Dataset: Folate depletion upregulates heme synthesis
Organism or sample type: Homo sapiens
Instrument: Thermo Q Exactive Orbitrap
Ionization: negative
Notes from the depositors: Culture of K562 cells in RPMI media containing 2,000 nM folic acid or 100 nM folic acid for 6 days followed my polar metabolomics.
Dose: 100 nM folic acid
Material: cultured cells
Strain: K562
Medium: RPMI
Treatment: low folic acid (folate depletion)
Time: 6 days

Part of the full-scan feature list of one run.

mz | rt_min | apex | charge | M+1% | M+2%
159.041 | 5.23 | 7.7e5 | - | - | -
243.051 | 5.25 | 2.1e6 | - | - | -
250.056 | 5.25 | 1.8e6 | - | - | -
415.052 | 5.27 | 9.1e5 | 1 | 18 | -
327.036 | 5.29 | 1.3e6 | - | - | -
171.077 | 5.31 | 8.1e5 | 1 | 7 | -
89.024 | 5.34 | 4.3e6 | - | - | -
137.104 | 5.38 | 1.0e6 | - | - | -
191.020 | 5.38 | 9.0e5 | - | - | -
130.087 | 5.41 | 2.4e7 | 1 | 7 | 1
147.030 | 5.41 | 2.9e6 | 1 | 5 | -
217.083 | 5.41 | 8.8e5 | 1 | 11 | -
129.019 | 5.45 | 1.1e6 | 1 | 9 | -
89.024 | 5.49 | 5.1e6 | 1 | 3 | 1
401.047 | 5.52 | 1.0e7 | - | - | -
124.004 | 5.56 | 8.1e6 | 1 | 6 | -
96.009 | 5.56 | 1.1e6 | - | - | -
200.020 | 5.60 | 7.0e7 | 1 | 8 | -
156.030 | 5.60 | 2.6e7 | 1 | 6 | 1
141.007 | 5.60 | 1.4e6 | 1 | 6 | -
433.073 | 5.65 | 7.7e5 | 1 | 14 | -
402.051 | 5.67 | 1.5e6 | - | - | -
167.994 | 5.67 | 1.1e6 | - | - | -
423.029 | 5.74 | 1.7e6 | 1 | 17 | -
202.024 | 5.74 | 8.4e5 | - | - | -
130.087 | 5.88 | 1.3e7 | 1 | 6 | -
229.083 | 6.19 | 1.1e6 | - | - | -
203.082 | 6.21 | 1.5e6 | 1 | 12 | -
148.044 | 6.21 | 1.0e6 | 1 | 5 | 5
384.057 | 6.50 | 1.8e6 | 1 | 17 | 2
128.035 | 6.54 | 1.3e7 | 1 | 6 | -
269.077 | 6.56 | 1.1e7 | 1 | 12 | 1
327.036 | 6.57 | 1.5e8 | 1 | 15 | 3
157.014 | 6.57 | 4.7e7 | 1 | 7 | 1
186.041 | 6.57 | 2.2e6 | - | - | -
239.019 | 6.57 | 9.9e5 | 1 | 10 | -
164.056 | 6.57 | 9.6e5 | - | - | -
203.020 | 6.57 | 8.5e5 | - | - | -
163.014 | 6.61 | 3.9e6 | - | - | -
207.051 | 6.61 | 3.3e6 | 1 | 8 | -
139.999 | 6.61 | 2.8e6 | - | - | -
141.019 | 6.61 | 8.5e5 | - | - | -
127.004 | 6.64 | 3.4e7 | 1 | 5 | 1
124.988 | 6.64 | 9.8e6 | 1 | 4 | -
161.009 | 6.64 | 5.3e6 | 1 | 5 | -
159.030 | 6.64 | 4.0e6 | 1 | 5 | -
187.033 | 6.64 | 2.3e6 | - | - | -
243.014 | 6.64 | 1.2e6 | 1 | 9 | -
397.039 | 6.66 | 2.2e6 | 1 | 18 | 6
187.025 | 6.68 | 4.3e8 | 1 | 8 | 1
154.999 | 6.68 | 7.8e7 | 1 | 7 | 1
169.014 | 6.68 | 4.0e7 | 1 | 7 | 1
375.057 | 6.68 | 6.3e6 | 1 | 17 | 4
111.009 | 6.68 | 6.2e6 | 1 | 6 | -
186.017 | 6.68 | 3.5e6 | - | - | -
83.014 | 6.68 | 2.2e6 | - | - | -
143.035 | 6.68 | 1.6e6 | - | - | -
148.985 | 6.68 | 1.3e6 | - | - | -
185.009 | 6.68 | 1.1e6 | - | - | -
125.996 | 6.68 | 1.1e6 | - | - | -
385.041 | 6.68 | 1.1e6 | 1 | 12 | -
219.175 | 6.68 | 8.8e5 | 1 | 16 | -
355.031 | 6.70 | 2.4e6 | 1 | 18 | -
89.024 | 6.72 | 5.9e6 | 1 | 4 | -
415.052 | 6.72 | 2.2e6 | 1 | 20 | 2
223.025 | 6.72 | 1.7e6 | 1 | 14 | -
354.047 | 6.72 | 1.7e6 | 1 | 13 | 4
265.002 | 6.72 | 7.9e5 | - | - | -
75.009 | 6.75 | 1.4e6 | - | - | -
200.020 | 6.79 | 2.7e6 | - | - | -
158.014 | 6.86 | 2.9e6 | 1 | 7 | 18
290.034 | 6.86 | 2.0e6 | 1 | 14 | 4
132.030 | 6.86 | 1.4e6 | - | - | -
99.009 | 6.86 | 1.1e6 | - | - | -
75.009 | 6.90 | 2.8e7 | 1 | 2 | 1
159.011 | 6.90 | 1.2e7 | 1 | 4 | 1
243.051 | 6.93 | 7.4e6 | 1 | 11 | 2
112.051 | 6.93 | 1.7e6 | 1 | 5 | -
116.072 | 7.01 | 3.5e6 | 1 | 5 | -
212.020 | 7.01 | 1.2e6 | 1 | 8 | -
228.999 | 7.01 | 8.8e5 | 1 | 10 | -
357.046 | 7.03 | 1.5e6 | 1 | 16 | 3
191.020 | 7.08 | 2.8e6 | 1 | 7 | -
129.019 | 7.08 | 2.4e6 | 1 | 6 | -
233.030 | 7.12 | 1.1e6 | 1 | 9 | -
160.025 | 7.19 | 8.5e5 | 1 | 5 | -
259.093 | 7.26 | 1.7e6 | 1 | 11 | -
277.056 | 7.26 | 1.5e6 | 1 | 11 | 3
114.056 | 7.30 | 1.1e7 | 1 | 6 | -
285.073 | 7.30 | 2.3e6 | 1 | 12 | 2
290.052 | 7.30 | 1.0e6 | 1 | 14 | 1
105.019 | 7.33 | 1.5e7 | - | - | -
237.061 | 7.33 | 2.3e6 | 1 | 9 | 2
245.078 | 7.35 | 1.3e6 | 1 | 11 | -
94.981 | 7.40 | 3.1e6 | - | - | -
105.015 | 7.44 | 1.5e6 | - | - | -
180.066 | 7.48 | 5.2e6 | 1 | 9 | -
105.015 | 7.48 | 1.6e6 | - | - | -
105.022 | 7.48 | 1.6e6 | - | - | -
105.019 | 7.51 | 2.9e8 | 1 | 4 | 1
219.032 | 7.51 | 8.1e7 | 1 | 7 | -
218.035 | 7.51 | 2.0e7 | - | - | -
253.002 | 7.51 | 6.1e6 | - | - | -
341.018 | 7.51 | 1.7e6 | 1 | 11 | 4
124.988 | 7.51 | 1.4e6 | 1 | 10 | -
306.076 | 7.51 | 1.2e6 | 1 | 11 | 11
234.991 | 7.51 | 8.2e5 | 1 | 5 | -
240.015 | 7.58 | 2.1e6 | 1 | 10 | 2
149.045 | 7.58 | 1.6e6 | 1 | 5 | -
221.036 | 7.58 | 1.2e6 | 1 | 9 | -
157.014 | 7.66 | 1.1e6 | - | - | -
269.030 | 7.68 | 9.9e5 | - | - | -
124.988 | 7.69 | 1.8e6 | - | - | -
233.030 | 7.69 | 1.4e6 | - | - | -
146.046 | 7.77 | 2.0e6 | 1 | 5 | -
197.009 | 7.77 | 1.8e6 | 1 | 9 | -
142.014 | 7.80 | 2.1e6 | 1 | 6 | -
127.004 | 7.80 | 2.1e6 | - | - | -
170.993 | 7.80 | 1.6e6 | 1 | 8 | -
87.020 | 7.84 | 3.6e6 | - | - | -
88.004 | 7.84 | 2.7e6 | - | - | -
130.014 | 7.87 | 3.7e6 | 1 | 4 | -
190.036 | 7.87 | 3.2e6 | 1 | 7 | 1
259.046 | 7.91 | 8.5e5 | 1 | 9 | -
249.042 | 7.95 | 5.2e6 | 1 | 7 | 2
323.079 | 7.95 | 1.1e6 | 1 | 12 | 3
287.052 | 7.98 | 3.4e6 | 1 | 11 | 3
111.020 | 7.98 | 1.5e6 | 1 | 4 | 8
248.046 | 7.98 | 1.2e6 | 1 | 12 | 31
297.025 | 8.02 | 1.8e6 | - | - | -
298.057 | 8.02 | 9.2e5 | - | - | -
201.052 | 8.09 | 8.8e6 | 1 | 7 | -
350.073 | 8.09 | 2.3e6 | 1 | 13 | -
75.009 | 8.16 | 5.3e6 | - | - | -
309.063 | 8.16 | 1.1e6 | - | - | -
135.011 | 8.20 | 1.0e6 | - | - | -
157.011 | 8.20 | 9.3e5 | - | - | -
165.040 | 8.23 | 9.9e6 | - | - | -
211.001 | 8.23 | 3.7e6 | - | - | -
245.043 | 8.23 | 2.5e6 | - | - | -
134.989 | 8.23 | 2.3e6 | - | - | -
391.000 | 8.23 | 2.2e6 | - | - | -
451.068 | 8.23 | 8.4e5 | - | - | -
135.030 | 8.27 | 2.4e9 | 1 | 5 | -
279.053 | 8.27 | 3.3e8 | 1 | 9 | 2
278.056 | 8.27 | 7.8e7 | - | - | -
313.023 | 8.27 | 3.4e7 | 1 | 9 | 5
75.009 | 8.27 | 2.0e7 | - | - | -
295.012 | 8.27 | 1.7e7 | 1 | 9 | 3
431.050 | 8.27 | 1.4e7 | 1 | 18 | 4
293.049 | 8.27 | 1.2e7 | 1 | 12 | 2
271.067 | 8.27 | 1.2e7 | 1 | 11 | 3
89.024 | 8.27 | 8.5e6 | - | - | -
249.042 | 8.27 | 2.3e6 | - | - | -
71.014 | 8.27 | 2.2e6 | - | - | -
169.014 | 8.27 | 1.5e6 | - | - | -
138.037 | 8.27 | 1.4e6 | - | - | -
327.036 | 8.27 | 1.1e6 | - | - | -
87.009 | 8.27 | 1.1e6 | - | - | -
445.051 | 8.27 | 1.0e6 | 1 | 9 | -
309.023 | 8.27 | 8.6e5 | - | - | -
135.034 | 8.31 | 8.6e6 | - | - | -
134.987 | 8.31 | 4.2e6 | - | - | -
135.040 | 8.31 | 1.7e6 | - | - | -
429.074 | 8.33 | 1.2e6 | 1 | 21 | -
137.034 | 8.34 | 2.3e7 | - | - | -
279.037 | 8.34 | 2.2e6 | - | - | -
385.041 | 8.34 | 8.1e5 | - | - | -
192.988 | 8.41 | 1.3e6 | - | - | -
134.988 | 8.41 | 1.2e6 | - | - | -
486.110 | 8.45 | 8.9e5 | - | - | -
202.036 | 8.48 | 3.8e6 | 1 | 8 | -
329.062 | 8.48 | 1.1e6 | 1 | 19 | -
356.026 | 8.48 | 1.0e6 | - | - | -
386.050 | 8.50 | 2.0e6 | - | - | -
98.967 | 8.52 | 1.0e6 | - | - | -
388.046 | 8.52 | 8.4e5 | 1 | 15 | -
129.019 | 8.56 | 2.1e7 | 1 | 5 | 1
191.020 | 8.56 | 1.0e7 | 1 | 6 | -
96.970 | 8.56 | 2.7e6 | - | - | -
239.003 | 8.56 | 2.6e6 | - | - | -
273.073 | 8.56 | 2.4e6 | 1 | 13 | 3
190.036 | 8.56 | 2.3e6 | - | - | -
275.041 | 8.56 | 1.7e6 | 1 | 11 | 22
92.928 | 8.56 | 1.2e6 | - | - | -
275.054 | 8.56 | 1.0e6 | 1 | 14 | 39
130.889 | 8.56 | 9.6e5 | - | - | -
290.088 | 8.56 | 9.1e5 | 1 | 12 | -
94.925 | 8.56 | 9.1e5 | - | - | -
383.047 | 8.56 | 7.8e5 | 1 | 8 | -
215.033 | 8.59 | 2.7e7 | 1 | 7 | 33
143.010 | 8.59 | 1.9e6 | - | - | -
85.029 | 8.59 | 1.1e6 | - | - | -
237.061 | 8.59 | 1.1e6 | 1 | 10 | -
335.042 | 8.63 | 7.9e6 | 1 | 10 | 3
334.046 | 8.63 | 2.0e6 | - | - | -
223.025 | 8.63 | 1.4e6 | 1 | 11 | -
249.042 | 8.63 | 9.5e5 | 1 | 11 | -
379.069 | 8.63 | 8.4e5 | 1 | 8 | -
486.110 | 8.66 | 8.8e5 | 1 | 20 | 4
